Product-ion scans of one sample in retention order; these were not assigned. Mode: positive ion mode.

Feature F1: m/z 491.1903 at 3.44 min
ions = {
    123.040: 14,
    129.099: 7,
    130.044: 6,
    139.034: 6,
    147.041: 10,
    153.015: 8,
    153.052: 6,
    158.077: 26,
    165.050: 100,
    166.053: 8,
    175.102: 36,
    207.060: 8,
    317.093: 63,
    318.098: 18
}

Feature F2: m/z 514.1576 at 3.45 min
ions = {
    123.040: 69,
    124.044: 5,
    149.055: 25,
    150.060: 3,
    153.014: 14,
    153.051: 2,
    165.050: 100,
    166.054: 11,
    177.050: 32,
    178.054: 4,
    299.084: 10,
    317.094: 34,
    318.098: 8,
    469.100: 4
}

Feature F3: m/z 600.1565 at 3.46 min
ions = {
    139.035: 52,
    140.038: 4,
    153.014: 9,
    165.050: 100,
    166.053: 8,
    177.050: 18,
    205.044: 3,
    283.038: 4,
    315.078: 20,
    316.081: 2,
    333.088: 28,
    334.092: 6,
    485.095: 13,
    486.100: 3
}

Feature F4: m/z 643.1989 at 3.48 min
ions = {
    123.041: 13,
    129.099: 4,
    153.014: 22,
    158.077: 14,
    165.051: 27,
    166.054: 3,
    175.103: 36,
    177.050: 15,
    299.084: 28,
    300.086: 4,
    317.094: 100,
    318.097: 21,
    469.101: 33,
    470.107: 9
}

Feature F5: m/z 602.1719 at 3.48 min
ions = {
    139.035: 56,
    140.038: 4,
    153.014: 10,
    165.050: 100,
    166.054: 10,
    177.050: 18,
    205.044: 3,
    283.036: 5,
    315.078: 19,
    316.081: 4,
    333.088: 34,
    334.091: 6,
    485.096: 12,
    486.100: 3
}

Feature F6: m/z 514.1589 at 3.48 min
ions = {
    123.041: 34,
    151.037: 10,
    153.015: 21,
    165.051: 31,
    177.051: 15,
    179.066: 16,
    190.081: 14,
    191.066: 47,
    193.078: 20,
    203.064: 12,
    208.091: 100,
    210.107: 9,
    317.092: 15,
    512.141: 8
}

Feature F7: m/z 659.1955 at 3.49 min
ions = {
    129.099: 5,
    139.035: 52,
    153.015: 6,
    158.078: 21,
    165.051: 100,
    166.054: 10,
    175.104: 57,
    176.107: 5,
    177.051: 17,
    315.080: 21,
    333.090: 31,
    334.093: 6,
    485.098: 17,
    486.102: 5
}

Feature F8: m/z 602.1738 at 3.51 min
ions = {
    139.036: 67,
    151.035: 28,
    153.015: 43,
    163.034: 24,
    165.051: 100,
    166.053: 15,
    177.050: 38,
    205.045: 27,
    250.102: 49,
    262.102: 15,
    301.064: 31,
    315.080: 24,
    319.073: 18,
    333.086: 27
}

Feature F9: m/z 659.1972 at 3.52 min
ions = {
    129.099: 6,
    139.036: 53,
    153.014: 6,
    158.078: 20,
    165.051: 100,
    166.054: 10,
    175.104: 56,
    176.107: 5,
    177.051: 17,
    315.081: 19,
    333.091: 29,
    334.095: 6,
    485.100: 13,
    486.102: 4
}

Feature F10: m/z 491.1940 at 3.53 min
ions = {
    123.041: 15,
    129.099: 5,
    130.047: 3,
    147.041: 7,
    153.052: 4,
    158.078: 23,
    165.051: 100,
    166.055: 11,
    175.104: 38,
    176.107: 3,
    195.062: 4,
    207.061: 8,
    317.096: 71,
    318.099: 14
}

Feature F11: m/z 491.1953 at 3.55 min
ions = {
    123.042: 14,
    129.100: 5,
    130.046: 2,
    147.042: 8,
    153.052: 5,
    158.078: 19,
    165.052: 100,
    166.054: 11,
    175.105: 28,
    176.108: 3,
    195.062: 3,
    207.062: 7,
    317.097: 49,
    318.100: 7
}

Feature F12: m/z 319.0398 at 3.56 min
ions = {
    123.041: 29,
    147.042: 19,
    153.016: 31,
    165.013: 10,
    165.051: 78,
    166.055: 7,
    179.066: 9,
    207.063: 9,
    217.044: 8,
    245.042: 16,
    273.036: 21,
    290.043: 6,
    301.030: 7,
    319.038: 100
}

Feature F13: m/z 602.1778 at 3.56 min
ions = {
    139.036: 62,
    140.040: 5,
    153.015: 8,
    163.036: 2,
    165.052: 100,
    166.055: 10,
    177.052: 19,
    181.045: 3,
    315.082: 16,
    316.085: 3,
    333.092: 26,
    334.095: 5,
    485.102: 10,
    486.104: 3
}

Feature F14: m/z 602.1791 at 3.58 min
ions = {
    123.042: 3,
    139.036: 59,
    140.040: 5,
    153.016: 10,
    163.036: 3,
    165.052: 100,
    166.055: 8,
    177.052: 17,
    181.046: 5,
    315.083: 18,
    316.085: 3,
    333.092: 25,
    334.095: 4,
    485.100: 8
}

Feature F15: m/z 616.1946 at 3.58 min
ions = {
    123.041: 3,
    139.037: 54,
    140.039: 4,
    153.015: 9,
    165.052: 100,
    166.056: 11,
    177.052: 18,
    315.082: 21,
    316.086: 5,
    333.094: 32,
    334.098: 6,
    485.102: 13,
    486.106: 4
}

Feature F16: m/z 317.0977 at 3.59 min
ions = {
    123.042: 35,
    139.036: 6,
    141.052: 6,
    147.041: 16,
    149.055: 5,
    153.013: 9,
    153.051: 4,
    161.056: 6,
    165.053: 100,
    166.055: 7,
    179.050: 5,
    188.064: 5,
    189.052: 7,
    207.063: 12
}

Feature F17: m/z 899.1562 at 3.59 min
ions = {
    139.037: 16,
    151.036: 9,
    153.016: 82,
    165.053: 12,
    263.052: 8,
    271.056: 22,
    275.052: 9,
    283.054: 9,
    287.051: 100,
    288.054: 18,
    299.051: 25,
    331.040: 9,
    409.087: 28,
    425.083: 28
}

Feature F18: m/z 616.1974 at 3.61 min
ions = {
    139.037: 54,
    140.041: 5,
    153.017: 7,
    163.036: 2,
    165.053: 100,
    166.056: 11,
    177.053: 18,
    181.048: 3,
    315.083: 21,
    316.088: 4,
    333.094: 37,
    334.097: 6,
    485.104: 16,
    486.106: 3
}

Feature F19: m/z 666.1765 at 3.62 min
ions = {
    139.037: 63,
    153.015: 11,
    165.053: 100,
    166.056: 11,
    177.053: 17,
    181.047: 9,
    195.086: 99,
    196.089: 9,
    241.082: 21,
    315.082: 25,
    333.092: 30,
    485.102: 15,
    622.024: 97,
    623.021: 12
}

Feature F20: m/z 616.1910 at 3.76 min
ions = {
    123.044: 10,
    139.039: 51,
    140.041: 4,
    149.060: 7,
    153.018: 10,
    165.055: 100,
    166.058: 9,
    177.055: 19,
    181.050: 4,
    315.087: 17,
    317.103: 9,
    333.098: 23,
    334.100: 5,
    485.110: 10
}

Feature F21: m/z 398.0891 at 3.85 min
ions = {
    85.029: 6,
    143.003: 6,
    177.053: 9,
    192.051: 13,
    201.009: 10,
    205.049: 7,
    219.017: 14,
    237.029: 13,
    245.039: 5,
    287.057: 100,
    288.057: 24,
    343.008: 6,
    361.034: 16,
    379.042: 9
}

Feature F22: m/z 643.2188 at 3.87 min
ions = {
    123.044: 76,
    149.060: 52,
    153.019: 16,
    158.082: 33,
    165.055: 100,
    166.059: 10,
    175.109: 90,
    176.112: 8,
    177.056: 44,
    299.094: 28,
    317.104: 96,
    318.107: 19,
    469.117: 34,
    470.121: 10
}

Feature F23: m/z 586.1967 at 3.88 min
ions = {
    123.044: 65,
    139.040: 7,
    149.060: 41,
    153.019: 14,
    165.055: 100,
    166.058: 7,
    177.056: 34,
    203.072: 8,
    241.088: 20,
    299.093: 18,
    317.105: 56,
    318.107: 9,
    341.105: 10,
    469.116: 15
}

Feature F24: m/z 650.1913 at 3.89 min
ions = {
    123.044: 91,
    124.047: 8,
    139.039: 18,
    149.060: 65,
    153.018: 20,
    165.055: 100,
    166.060: 9,
    177.055: 48,
    181.049: 12,
    299.096: 14,
    317.105: 56,
    318.106: 11,
    333.100: 12,
    469.113: 23
}

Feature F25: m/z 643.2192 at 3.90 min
ions = {
    123.044: 77,
    124.048: 7,
    129.103: 8,
    149.060: 46,
    153.018: 12,
    158.082: 33,
    165.055: 100,
    166.059: 10,
    175.109: 82,
    177.056: 42,
    299.094: 20,
    317.104: 65,
    318.107: 11,
    469.117: 18
}

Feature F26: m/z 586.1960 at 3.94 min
ions = {
    123.044: 64,
    139.040: 28,
    149.062: 29,
    153.020: 55,
    163.040: 19,
    165.056: 100,
    177.057: 44,
    203.071: 27,
    219.099: 16,
    299.091: 13,
    317.105: 43,
    341.101: 27,
    355.177: 23,
    359.110: 14
}

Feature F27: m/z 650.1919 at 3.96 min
ions = {
    139.039: 54,
    140.043: 5,
    153.018: 5,
    165.055: 100,
    166.059: 9,
    177.055: 16,
    205.051: 2,
    315.089: 19,
    316.090: 4,
    333.099: 27,
    334.102: 4,
    485.112: 13,
    486.115: 3
}

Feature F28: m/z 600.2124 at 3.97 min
ions = {
    123.044: 83,
    124.048: 8,
    149.060: 55,
    153.019: 27,
    165.055: 100,
    166.059: 11,
    177.056: 47,
    287.056: 14,
    299.093: 22,
    317.104: 63,
    318.107: 14,
    469.116: 17,
    470.121: 6,
    597.236: 7
}

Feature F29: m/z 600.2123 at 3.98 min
ions = {
    123.044: 77,
    124.048: 5,
    149.060: 44,
    150.062: 5,
    153.019: 16,
    165.055: 100,
    166.060: 9,
    177.056: 40,
    299.092: 16,
    317.104: 49,
    318.107: 12,
    469.117: 12,
    470.119: 4,
    597.234: 6
}

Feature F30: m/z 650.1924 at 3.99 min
ions = {
    139.039: 73,
    153.018: 13,
    165.056: 100,
    175.108: 9,
    177.056: 15,
    191.071: 10,
    195.087: 21,
    203.069: 21,
    315.086: 29,
    333.100: 23,
    341.104: 44,
    359.117: 23,
    485.113: 10,
    511.124: 10
}

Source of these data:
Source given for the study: food fermentation metagenome
Acquired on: maXis
Extract: ethanol
Method: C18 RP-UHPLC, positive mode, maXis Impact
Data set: GFOP - Food - Plate6 chocolate tea egg
